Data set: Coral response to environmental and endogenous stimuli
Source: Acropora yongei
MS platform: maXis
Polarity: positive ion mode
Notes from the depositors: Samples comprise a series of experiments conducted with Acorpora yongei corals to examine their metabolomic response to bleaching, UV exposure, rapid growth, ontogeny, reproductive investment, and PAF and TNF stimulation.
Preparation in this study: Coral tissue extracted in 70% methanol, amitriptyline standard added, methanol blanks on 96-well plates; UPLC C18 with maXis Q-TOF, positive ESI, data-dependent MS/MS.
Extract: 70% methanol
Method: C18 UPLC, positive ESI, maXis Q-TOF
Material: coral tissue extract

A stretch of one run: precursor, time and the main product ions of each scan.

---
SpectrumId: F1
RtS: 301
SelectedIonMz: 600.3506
MZ: [127.038, 163.059, 183.175, 184.071, 184.175, 201.176, 257.211, 258.214, 275.223, 420.265]
intensity: [122, 221, 664, 154, 92, 119, 999, 181, 120, 97]

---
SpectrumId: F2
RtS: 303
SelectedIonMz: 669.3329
MZ: [187.209, 195.123, 199.065, 293.139, 343.654, 460.481, 481.287, 492.798, 500.217, 527.280]
intensity: [725, 617, 647, 813, 705, 666, 676, 656, 999, 744]

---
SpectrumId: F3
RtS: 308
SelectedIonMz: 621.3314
MZ: [240.168, 243.092, 303.115, 317.228, 347.101, 382.696, 459.256, 461.515, 542.098, 619.318]
intensity: [629, 679, 999, 729, 650, 629, 989, 729, 669, 699]

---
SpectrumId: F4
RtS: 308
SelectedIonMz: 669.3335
MZ: [123.080, 301.167, 303.174, 306.144, 329.149, 353.193, 423.196, 473.105, 507.248, 509.289]
intensity: [999, 894, 865, 865, 894, 850, 894, 835, 909, 969]

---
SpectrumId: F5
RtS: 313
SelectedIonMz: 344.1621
MZ: [130.999, 147.028, 156.034, 228.056, 237.059, 263.121, 264.124, 293.057, 307.162, 311.065]
intensity: [293, 337, 624, 402, 277, 999, 175, 142, 169, 195]

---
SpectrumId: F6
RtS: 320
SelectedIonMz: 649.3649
MZ: [135.116, 149.132, 163.059, 163.112, 205.193, 215.178, 216.185, 233.190, 234.190, 647.322]
intensity: [453, 429, 246, 213, 215, 719, 327, 999, 625, 739]

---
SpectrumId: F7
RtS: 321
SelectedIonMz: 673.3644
MZ: [145.100, 147.118, 163.057, 173.130, 183.118, 213.165, 215.179, 239.177, 257.190, 671.321]
intensity: [430, 373, 471, 423, 280, 328, 999, 310, 500, 851]

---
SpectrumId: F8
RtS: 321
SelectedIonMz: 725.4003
MZ: [199.147, 291.206, 309.224, 310.226, 316.141, 327.230, 399.222, 401.272, 402.279, 545.295]
intensity: [205, 240, 513, 213, 222, 302, 276, 999, 205, 222]

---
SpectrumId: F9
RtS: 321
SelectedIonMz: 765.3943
MZ: [233.160, 239.115, 337.166, 367.167, 510.439, 515.813, 519.177, 695.316, 696.336, 762.403]
intensity: [808, 779, 837, 969, 999, 823, 823, 896, 808, 925]

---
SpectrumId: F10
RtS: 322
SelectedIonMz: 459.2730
MZ: [122.108, 133.101, 194.032, 211.097, 227.912, 267.090, 305.897, 337.177, 400.186, 419.210]
intensity: [749, 774, 912, 999, 787, 825, 799, 762, 812, 812]

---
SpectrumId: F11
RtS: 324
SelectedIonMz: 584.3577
MZ: [104.107, 123.082, 125.002, 184.075, 211.123, 265.110, 319.192, 566.323, 567.323, 581.368]
intensity: [622, 132, 130, 999, 138, 136, 130, 284, 142, 193]

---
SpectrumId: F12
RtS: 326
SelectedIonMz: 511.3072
MZ: [119.085, 131.084, 145.102, 149.131, 159.118, 161.132, 215.178, 241.198, 257.192, 259.207]
intensity: [488, 572, 484, 477, 594, 999, 788, 656, 475, 843]

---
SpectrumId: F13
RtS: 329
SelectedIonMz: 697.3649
MZ: [189.090, 224.133, 237.018, 283.017, 386.107, 393.150, 494.006, 497.435, 519.214, 695.320]
intensity: [219, 213, 419, 604, 241, 197, 247, 200, 219, 999]

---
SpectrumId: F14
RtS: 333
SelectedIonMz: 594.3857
MZ: [104.106, 132.101, 250.125, 293.146, 306.153, 346.184, 386.215, 387.225, 468.259, 469.258]
intensity: [390, 999, 195, 218, 915, 357, 294, 328, 516, 169]

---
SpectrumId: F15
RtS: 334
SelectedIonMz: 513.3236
MZ: [119.085, 133.101, 161.133, 175.151, 184.071, 241.194, 259.205, 409.258, 510.275, 511.277]
intensity: [498, 336, 555, 387, 323, 374, 999, 314, 425, 425]

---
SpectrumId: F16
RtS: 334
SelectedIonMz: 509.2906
MZ: [95.083, 101.060, 123.115, 183.064, 185.037, 191.074, 239.161, 292.122, 420.306, 421.327]
intensity: [596, 567, 605, 624, 999, 672, 653, 663, 644, 576]

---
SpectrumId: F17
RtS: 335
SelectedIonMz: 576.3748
MZ: [104.106, 105.126, 132.101, 151.013, 307.224, 309.159, 322.160, 347.186, 412.970, 447.127]
intensity: [999, 552, 782, 578, 539, 440, 546, 460, 447, 500]

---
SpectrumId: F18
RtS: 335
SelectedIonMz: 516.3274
MZ: [104.104, 124.998, 166.056, 181.027, 184.074, 185.077, 186.084, 213.157, 258.105, 284.082]
intensity: [283, 122, 131, 78, 999, 125, 75, 106, 75, 75]

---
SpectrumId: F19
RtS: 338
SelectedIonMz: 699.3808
MZ: [137.061, 179.108, 207.102, 367.174, 416.081, 417.243, 466.818, 467.180, 656.272, 697.339]
intensity: [206, 203, 192, 233, 219, 267, 209, 199, 206, 999]

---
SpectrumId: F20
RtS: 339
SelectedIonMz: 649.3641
MZ: [112.123, 209.115, 290.186, 295.933, 331.270, 335.223, 442.154, 487.289, 519.177, 530.905]
intensity: [517, 453, 474, 474, 776, 999, 453, 503, 467, 517]

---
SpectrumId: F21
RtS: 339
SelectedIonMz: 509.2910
MZ: [104.104, 132.103, 158.059, 178.107, 249.183, 309.128, 354.391, 377.246, 422.872, 437.296]
intensity: [851, 999, 531, 507, 523, 492, 531, 515, 632, 515]

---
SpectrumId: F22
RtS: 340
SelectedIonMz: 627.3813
MZ: [107.079, 111.049, 127.041, 128.071, 146.063, 211.207, 224.136, 229.217, 285.241, 418.272]
intensity: [215, 219, 302, 222, 212, 999, 340, 572, 708, 229]

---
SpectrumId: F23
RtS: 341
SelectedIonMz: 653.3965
MZ: [135.119, 219.210, 220.215, 237.220, 238.223, 255.230, 311.257, 312.258, 313.258, 329.267]
intensity: [96, 385, 101, 999, 245, 201, 649, 236, 82, 300]

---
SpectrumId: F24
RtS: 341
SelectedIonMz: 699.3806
MZ: [201.168, 243.204, 267.213, 321.143, 377.218, 377.273, 417.215, 531.267, 539.212, 697.344]
intensity: [736, 477, 545, 382, 371, 612, 432, 376, 460, 999]

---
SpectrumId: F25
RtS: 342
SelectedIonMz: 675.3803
MZ: [121.105, 133.103, 135.111, 153.126, 175.148, 261.222, 271.085, 357.221, 387.212, 615.779]
intensity: [438, 455, 378, 367, 372, 999, 367, 384, 402, 367]

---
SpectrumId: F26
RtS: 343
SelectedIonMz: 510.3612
MZ: [104.106, 105.108, 119.090, 132.104, 140.142, 169.102, 222.062, 223.086, 339.147, 466.343]
intensity: [999, 204, 87, 492, 86, 91, 94, 90, 99, 87]

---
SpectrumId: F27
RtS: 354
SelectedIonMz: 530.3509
MZ: [133.099, 156.031, 195.097, 208.996, 209.048, 215.027, 259.205, 276.129, 277.125, 383.176]
intensity: [386, 362, 234, 231, 234, 293, 245, 999, 234, 238]

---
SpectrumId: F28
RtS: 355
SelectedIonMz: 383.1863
MZ: [156.035, 158.997, 170.996, 221.119, 228.056, 237.065, 293.054, 302.147, 303.147, 367.192]
intensity: [462, 286, 144, 257, 459, 149, 162, 999, 173, 216]

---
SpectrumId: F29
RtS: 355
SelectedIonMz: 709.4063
MZ: [127.039, 131.083, 135.115, 141.071, 145.050, 161.132, 169.101, 171.117, 185.136, 385.275]
intensity: [480, 353, 539, 267, 278, 278, 602, 342, 291, 999]

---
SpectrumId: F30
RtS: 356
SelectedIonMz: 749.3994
MZ: [123.043, 302.139, 307.120, 351.132, 383.680, 487.276, 516.330, 601.586, 671.267, 747.380]
intensity: [511, 466, 466, 488, 451, 578, 481, 578, 458, 999]

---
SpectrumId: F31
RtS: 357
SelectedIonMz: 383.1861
MZ: [107.969, 156.037, 215.024, 221.120, 227.045, 228.059, 289.211, 293.046, 302.145, 303.157]
intensity: [249, 425, 280, 999, 273, 550, 242, 328, 771, 249]

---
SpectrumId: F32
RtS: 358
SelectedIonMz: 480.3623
MZ: [104.106, 106.110, 125.003, 163.008, 184.073, 191.016, 265.109, 277.019, 292.067, 311.161]
intensity: [999, 109, 164, 92, 730, 94, 104, 95, 94, 109]

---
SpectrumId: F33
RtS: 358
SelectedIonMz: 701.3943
MZ: [135.000, 206.067, 242.125, 285.160, 313.176, 323.158, 333.171, 359.177, 376.682, 683.347]
intensity: [451, 488, 480, 436, 480, 451, 436, 999, 548, 563]

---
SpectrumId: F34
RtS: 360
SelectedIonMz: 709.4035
MZ: [107.087, 133.099, 145.054, 163.058, 183.113, 227.177, 345.196, 373.207, 385.273, 386.273]
intensity: [237, 263, 337, 268, 254, 291, 228, 225, 999, 237]

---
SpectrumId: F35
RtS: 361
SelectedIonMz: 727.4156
MZ: [95.084, 147.116, 163.058, 171.114, 215.180, 227.182, 269.226, 311.233, 480.345, 502.323]
intensity: [379, 471, 999, 303, 507, 424, 419, 431, 356, 363]

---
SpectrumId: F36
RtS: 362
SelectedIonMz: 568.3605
MZ: [104.105, 124.998, 140.144, 184.074, 185.076, 223.020, 400.711, 443.246, 487.284, 551.338]
intensity: [124, 88, 54, 999, 124, 53, 55, 145, 70, 59]

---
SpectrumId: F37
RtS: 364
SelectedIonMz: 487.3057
MZ: [167.146, 229.088, 231.096, 234.143, 256.050, 274.142, 275.131, 315.088, 325.237, 345.931]
intensity: [866, 812, 919, 999, 812, 839, 839, 826, 866, 892]

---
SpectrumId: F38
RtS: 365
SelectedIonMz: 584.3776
MZ: [104.108, 382.210, 407.239, 425.259, 481.262, 525.282, 525.358, 526.282, 527.296, 562.377]
intensity: [78, 74, 71, 147, 128, 999, 67, 208, 168, 70]

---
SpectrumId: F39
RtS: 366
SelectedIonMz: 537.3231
MZ: [187.109, 209.110, 281.172, 334.176, 360.230, 366.196, 457.220, 475.242, 517.338, 535.284]
intensity: [479, 520, 548, 458, 493, 472, 555, 479, 520, 999]

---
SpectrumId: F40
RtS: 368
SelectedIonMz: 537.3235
MZ: [104.106, 129.066, 133.102, 145.103, 161.132, 175.148, 211.140, 264.065, 267.214, 448.133]
intensity: [948, 862, 777, 974, 999, 914, 683, 615, 658, 666]

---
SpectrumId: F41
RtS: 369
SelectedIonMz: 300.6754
MZ: [101.020, 104.105, 112.991, 121.061, 131.001, 132.099, 157.024, 175.098, 183.116, 234.135]
intensity: [162, 999, 248, 262, 223, 269, 166, 150, 152, 504]

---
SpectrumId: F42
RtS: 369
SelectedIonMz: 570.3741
MZ: [125.002, 155.110, 184.074, 297.154, 341.184, 386.266, 483.279, 484.269, 562.367, 568.336]
intensity: [166, 147, 999, 118, 175, 110, 117, 110, 130, 134]

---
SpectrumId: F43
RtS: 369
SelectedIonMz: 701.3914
MZ: [104.105, 183.066, 275.038, 286.297, 333.143, 365.176, 389.209, 525.278, 535.270, 687.417]
intensity: [839, 866, 786, 932, 826, 852, 826, 999, 999, 852]

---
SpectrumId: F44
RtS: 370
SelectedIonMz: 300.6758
MZ: [104.108, 107.083, 131.086, 132.101, 144.066, 146.051, 157.098, 171.120, 234.131, 258.284]
intensity: [459, 450, 856, 700, 500, 544, 580, 531, 999, 749]

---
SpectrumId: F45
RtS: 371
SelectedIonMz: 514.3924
MZ: [113.057, 137.133, 151.116, 172.124, 205.056, 209.083, 245.184, 249.145, 262.230, 390.864]
intensity: [527, 618, 645, 518, 999, 618, 545, 545, 572, 518]

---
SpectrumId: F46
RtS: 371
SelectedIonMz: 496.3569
MZ: [104.105, 109.063, 121.098, 184.073, 189.109, 221.104, 290.084, 368.144, 382.264, 390.998]
intensity: [147, 145, 137, 999, 164, 147, 156, 137, 128, 137]

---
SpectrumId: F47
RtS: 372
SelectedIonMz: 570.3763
MZ: [104.105, 125.003, 173.019, 184.072, 237.023, 239.056, 313.252, 387.281, 493.274, 552.339]
intensity: [297, 45, 75, 999, 43, 45, 57, 56, 50, 44]

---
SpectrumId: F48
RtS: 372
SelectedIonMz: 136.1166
MZ: [91.053, 101.948, 106.067, 116.930, 120.079, 121.087, 122.090, 134.094]
intensity: [185, 109, 167, 150, 270, 999, 115, 156]

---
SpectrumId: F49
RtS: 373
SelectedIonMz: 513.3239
MZ: [95.083, 104.106, 184.069, 240.100, 275.044, 275.101, 293.055, 475.207, 478.255, 478.330]
intensity: [460, 999, 569, 438, 468, 314, 378, 389, 363, 340]

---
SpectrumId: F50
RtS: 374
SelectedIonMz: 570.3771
MZ: [110.101, 149.090, 183.112, 184.073, 185.083, 195.087, 201.167, 313.264, 325.196, 350.122]
intensity: [114, 114, 123, 999, 118, 120, 209, 175, 168, 134]

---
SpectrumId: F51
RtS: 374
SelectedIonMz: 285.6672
MZ: [112.990, 125.001, 130.999, 136.930, 149.034, 184.073, 213.093, 228.977, 254.994, 258.043]
intensity: [735, 583, 551, 686, 675, 999, 427, 464, 470, 405]

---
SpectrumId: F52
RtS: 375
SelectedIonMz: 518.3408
MZ: [104.106, 105.110, 146.982, 313.274, 314.273, 415.217, 459.248, 460.252, 461.258, 478.327]
intensity: [624, 63, 155, 164, 85, 40, 999, 268, 64, 39]

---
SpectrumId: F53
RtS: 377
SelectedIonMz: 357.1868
MZ: [128.985, 183.030, 201.041, 210.060, 223.065, 231.067, 247.060, 249.076, 339.161, 340.165]
intensity: [236, 527, 269, 266, 307, 287, 249, 363, 999, 330]

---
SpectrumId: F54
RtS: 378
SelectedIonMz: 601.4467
MZ: [105.068, 107.083, 117.071, 119.086, 175.147, 179.104, 183.117, 213.160, 223.151, 249.167]
intensity: [688, 623, 923, 905, 694, 629, 799, 717, 717, 999]

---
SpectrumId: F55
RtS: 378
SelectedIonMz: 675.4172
MZ: [159.081, 339.163, 340.167, 341.173, 341.211, 357.173, 358.173, 359.187, 359.219, 360.227]
intensity: [57, 470, 170, 74, 107, 999, 175, 66, 287, 122]

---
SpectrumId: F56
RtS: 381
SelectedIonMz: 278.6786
MZ: [104.104, 112.988, 162.945, 180.956, 184.074, 192.956, 208.007, 210.963, 222.018, 254.993]
intensity: [999, 920, 550, 544, 914, 882, 440, 487, 534, 471]

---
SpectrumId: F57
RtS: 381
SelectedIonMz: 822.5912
MZ: [104.105, 365.206, 445.262, 477.296, 501.833, 504.340, 505.343, 505.837, 506.348, 526.319]
intensity: [98, 32, 109, 46, 39, 999, 290, 43, 78, 33]

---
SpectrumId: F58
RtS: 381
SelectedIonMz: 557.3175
MZ: [104.103, 117.070, 139.145, 141.070, 191.004, 209.020, 239.236, 240.240, 313.273, 445.273]
intensity: [236, 164, 183, 191, 278, 208, 509, 246, 999, 193]

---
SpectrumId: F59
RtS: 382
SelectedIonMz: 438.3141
MZ: [95.091, 97.103, 155.010, 266.284, 267.289, 284.296, 285.295, 364.259, 376.207, 399.167]
intensity: [60, 58, 100, 999, 170, 209, 127, 110, 61, 56]

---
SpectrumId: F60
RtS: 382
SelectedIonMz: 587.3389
MZ: [104.109, 156.101, 253.040, 333.165, 389.296, 390.161, 390.235, 420.445, 445.274, 504.353]
intensity: [999, 345, 345, 335, 330, 304, 319, 345, 441, 411]

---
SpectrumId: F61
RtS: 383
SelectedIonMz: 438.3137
MZ: [142.026, 155.012, 193.079, 266.283, 267.287, 284.296, 285.304, 361.875, 364.254, 391.179]
intensity: [110, 212, 117, 999, 217, 550, 111, 115, 223, 115]

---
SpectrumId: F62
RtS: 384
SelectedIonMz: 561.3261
MZ: [104.107, 119.086, 132.101, 149.132, 161.129, 173.129, 193.077, 239.241, 313.266, 317.122]
intensity: [999, 342, 488, 328, 431, 314, 314, 450, 554, 314]

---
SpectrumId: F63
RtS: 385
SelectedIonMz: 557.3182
MZ: [95.085, 97.096, 109.101, 123.117, 137.130, 221.227, 239.237, 240.243, 313.274, 314.274]
intensity: [162, 115, 255, 183, 124, 102, 660, 166, 999, 228]

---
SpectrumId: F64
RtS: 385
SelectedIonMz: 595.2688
MZ: [125.000, 165.086, 184.074, 264.968, 300.990, 315.194, 348.244, 500.062, 509.259, 525.221]
intensity: [381, 218, 999, 222, 312, 225, 222, 250, 222, 218]

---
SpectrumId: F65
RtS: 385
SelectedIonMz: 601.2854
MZ: [163.108, 251.116, 255.137, 265.139, 303.150, 313.014, 371.215, 401.281, 415.267, 599.227]
intensity: [809, 746, 834, 924, 759, 746, 986, 999, 809, 860]

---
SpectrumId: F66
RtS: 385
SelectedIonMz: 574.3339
MZ: [184.073, 195.092, 203.174, 219.132, 226.098, 256.171, 331.276, 378.662, 389.305, 390.312]
intensity: [999, 193, 187, 190, 205, 184, 205, 213, 554, 569]

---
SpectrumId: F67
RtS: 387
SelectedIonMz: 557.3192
MZ: [95.083, 125.133, 127.147, 239.235, 257.248, 275.260, 313.271, 314.276, 356.740, 555.281]
intensity: [220, 191, 305, 711, 254, 243, 999, 517, 223, 188]

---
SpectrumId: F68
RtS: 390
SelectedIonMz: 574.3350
MZ: [104.102, 106.048, 119.088, 137.096, 173.021, 203.177, 389.303, 390.312, 391.296, 403.297]
intensity: [353, 716, 443, 293, 736, 506, 999, 416, 290, 310]

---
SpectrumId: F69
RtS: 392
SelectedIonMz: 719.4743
MZ: [107.967, 233.136, 319.117, 361.166, 371.221, 372.220, 373.232, 439.188, 637.384, 717.377]
intensity: [169, 88, 105, 99, 999, 532, 139, 115, 124, 124]

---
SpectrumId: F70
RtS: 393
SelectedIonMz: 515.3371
MZ: [179.107, 190.129, 195.034, 205.028, 281.186, 363.026, 385.372, 412.420, 457.261, 459.281]
intensity: [559, 503, 567, 543, 559, 495, 519, 559, 999, 519]

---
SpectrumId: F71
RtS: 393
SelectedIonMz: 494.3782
MZ: [104.106, 124.998, 166.067, 181.029, 184.072, 239.233, 313.271, 338.040, 355.914, 375.231]
intensity: [999, 178, 297, 262, 864, 205, 283, 173, 150, 146]

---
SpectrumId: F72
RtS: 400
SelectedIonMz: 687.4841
MZ: [285.150, 301.876, 343.219, 361.158, 367.224, 368.226, 371.217, 427.152, 429.195, 549.299]
intensity: [150, 160, 404, 150, 999, 256, 138, 150, 162, 160]

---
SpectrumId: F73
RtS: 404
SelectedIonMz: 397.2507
MZ: [124.120, 164.070, 239.055, 241.074, 244.089, 288.133, 300.115, 329.210, 350.163, 377.308]
intensity: [539, 548, 575, 539, 601, 619, 663, 999, 539, 645]

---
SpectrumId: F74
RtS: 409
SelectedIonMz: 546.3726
MZ: [104.106, 146.984, 227.093, 338.080, 341.310, 367.358, 443.244, 461.255, 487.279, 488.285]
intensity: [534, 156, 168, 163, 393, 158, 153, 185, 999, 165]

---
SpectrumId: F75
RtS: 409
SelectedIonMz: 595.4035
MZ: [194.162, 207.991, 221.087, 270.315, 271.332, 279.043, 377.242, 490.354, 517.392, 549.118]
intensity: [837, 851, 999, 783, 797, 851, 797, 783, 797, 783]

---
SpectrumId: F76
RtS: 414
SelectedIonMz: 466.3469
MZ: [98.983, 142.024, 155.010, 294.316, 295.320, 296.320, 312.326, 313.329, 392.290, 448.319]
intensity: [47, 37, 62, 999, 256, 52, 220, 50, 105, 45]

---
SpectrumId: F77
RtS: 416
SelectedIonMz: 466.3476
MZ: [155.010, 294.316, 295.318, 296.323, 312.325, 313.329, 392.291]
intensity: [95, 999, 241, 51, 185, 60, 46]

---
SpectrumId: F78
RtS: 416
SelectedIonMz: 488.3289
MZ: [120.967, 145.993, 176.993, 285.228, 365.303, 366.303, 427.261, 428.259, 445.269, 446.271]
intensity: [114, 112, 559, 72, 181, 120, 178, 74, 999, 163]

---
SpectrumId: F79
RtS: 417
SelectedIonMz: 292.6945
MZ: [104.107, 112.989, 136.930, 154.940, 184.073, 192.957, 210.969, 228.975, 240.036, 275.174]
intensity: [699, 455, 792, 999, 394, 894, 690, 593, 410, 386]

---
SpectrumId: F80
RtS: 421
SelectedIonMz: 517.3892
MZ: [121.103, 159.001, 195.073, 221.045, 221.113, 265.096, 279.190, 316.853, 348.270, 389.296]
intensity: [912, 855, 956, 869, 942, 942, 898, 883, 898, 999]

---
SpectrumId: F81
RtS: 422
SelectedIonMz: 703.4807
MZ: [241.107, 325.060, 327.193, 328.194, 362.242, 397.860, 399.250, 400.248, 401.229, 644.392]
intensity: [228, 188, 666, 204, 195, 208, 999, 247, 303, 188]

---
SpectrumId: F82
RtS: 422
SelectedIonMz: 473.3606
MZ: [109.103, 173.079, 191.181, 219.117, 234.936, 277.214, 290.156, 325.092, 447.211, 454.310]
intensity: [916, 833, 999, 861, 875, 847, 819, 833, 861, 875]

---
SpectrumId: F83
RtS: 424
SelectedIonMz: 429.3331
MZ: [119.086, 128.001, 135.116, 173.043, 220.924, 235.094, 278.990, 294.214, 294.895, 310.182]
intensity: [896, 838, 867, 794, 779, 999, 764, 823, 940, 749]

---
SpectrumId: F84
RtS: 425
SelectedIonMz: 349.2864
MZ: [109.065, 123.080, 124.085, 133.103, 137.098, 147.119, 161.130, 179.144, 293.212, 307.229]
intensity: [131, 999, 136, 153, 168, 147, 128, 392, 292, 127]

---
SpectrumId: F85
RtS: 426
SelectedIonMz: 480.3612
MZ: [239.131, 290.872, 308.331, 309.335, 310.338, 326.352, 357.167, 394.247, 401.191, 423.922]
intensity: [176, 179, 999, 397, 295, 242, 209, 188, 212, 182]

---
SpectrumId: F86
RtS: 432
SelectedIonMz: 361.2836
MZ: [107.090, 111.980, 153.057, 215.062, 237.085, 259.097, 315.160, 316.168, 317.171, 333.176]
intensity: [112, 114, 136, 109, 132, 109, 999, 186, 147, 156]

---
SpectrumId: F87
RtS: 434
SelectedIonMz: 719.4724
MZ: [121.026, 181.082, 204.120, 213.123, 230.134, 347.232, 371.184, 371.221, 372.182, 376.878]
intensity: [150, 236, 187, 377, 239, 160, 551, 999, 167, 145]

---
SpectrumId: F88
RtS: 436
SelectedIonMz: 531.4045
MZ: [104.114, 123.040, 197.079, 233.115, 368.221, 385.165, 391.306, 399.310, 473.301, 474.308]
intensity: [662, 614, 770, 674, 698, 638, 674, 626, 999, 866]

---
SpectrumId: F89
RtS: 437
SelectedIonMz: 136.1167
MZ: [91.051, 105.055, 106.064, 108.078, 116.049, 120.057, 120.080, 121.087, 122.090, 134.095]
intensity: [263, 142, 214, 135, 140, 230, 676, 999, 164, 391]

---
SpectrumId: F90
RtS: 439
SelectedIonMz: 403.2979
MZ: [105.069, 117.068, 131.086, 133.101, 135.119, 145.100, 159.118, 171.116, 181.100, 403.296]
intensity: [524, 633, 489, 999, 466, 437, 732, 486, 545, 568]

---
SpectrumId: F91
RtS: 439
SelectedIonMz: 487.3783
MZ: [137.015, 196.117, 367.194, 368.200, 369.202, 371.183, 373.203, 385.207, 407.208, 461.303]
intensity: [101, 103, 999, 461, 144, 103, 125, 207, 110, 104]

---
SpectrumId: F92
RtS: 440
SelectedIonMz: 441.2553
MZ: [138.058, 181.085, 191.022, 196.125, 203.109, 205.014, 219.100, 256.092, 315.120, 367.192]
intensity: [597, 619, 608, 695, 684, 673, 597, 760, 597, 999]

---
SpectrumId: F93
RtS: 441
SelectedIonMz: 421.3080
MZ: [105.071, 131.003, 132.091, 175.093, 184.097, 186.098, 242.878, 367.192, 403.277, 404.278]
intensity: [306, 258, 178, 300, 173, 170, 189, 316, 999, 199]

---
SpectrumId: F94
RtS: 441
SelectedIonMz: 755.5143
MZ: [181.082, 353.207, 354.213, 354.251, 385.165, 385.240, 401.272, 425.266, 426.275, 427.269]
intensity: [49, 999, 308, 50, 49, 48, 72, 199, 119, 110]

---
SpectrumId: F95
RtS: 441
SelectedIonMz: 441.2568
MZ: [107.967, 172.047, 188.079, 250.171, 267.204, 351.170, 354.204, 375.224, 381.188, 438.901]
intensity: [865, 879, 895, 924, 910, 969, 999, 939, 850, 835]

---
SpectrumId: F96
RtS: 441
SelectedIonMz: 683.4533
MZ: [297.170, 353.208, 354.215, 355.212, 393.166, 477.858, 601.308, 622.401, 638.310, 651.308]
intensity: [125, 999, 582, 144, 119, 125, 123, 125, 152, 121]

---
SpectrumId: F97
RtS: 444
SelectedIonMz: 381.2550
MZ: [105.071, 109.100, 123.082, 131.087, 140.958, 147.116, 162.134, 169.101, 173.126, 200.099]
intensity: [555, 692, 546, 999, 572, 777, 546, 726, 615, 563]

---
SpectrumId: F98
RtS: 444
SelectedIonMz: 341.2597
MZ: [105.070, 117.068, 119.086, 131.087, 133.103, 143.084, 145.101, 155.087, 159.118, 173.134]
intensity: [769, 999, 505, 639, 500, 433, 489, 669, 426, 383]

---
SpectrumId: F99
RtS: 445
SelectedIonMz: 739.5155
MZ: [362.185, 379.979, 381.238, 382.243, 383.240, 384.259, 385.231, 401.270, 403.263, 483.783]
intensity: [35, 32, 999, 246, 88, 45, 106, 34, 33, 33]

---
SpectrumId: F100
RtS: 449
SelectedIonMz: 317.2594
MZ: [91.053, 105.068, 117.069, 119.086, 129.068, 131.084, 132.105, 145.101, 159.117, 201.165]
intensity: [346, 999, 560, 404, 356, 522, 290, 294, 529, 460]
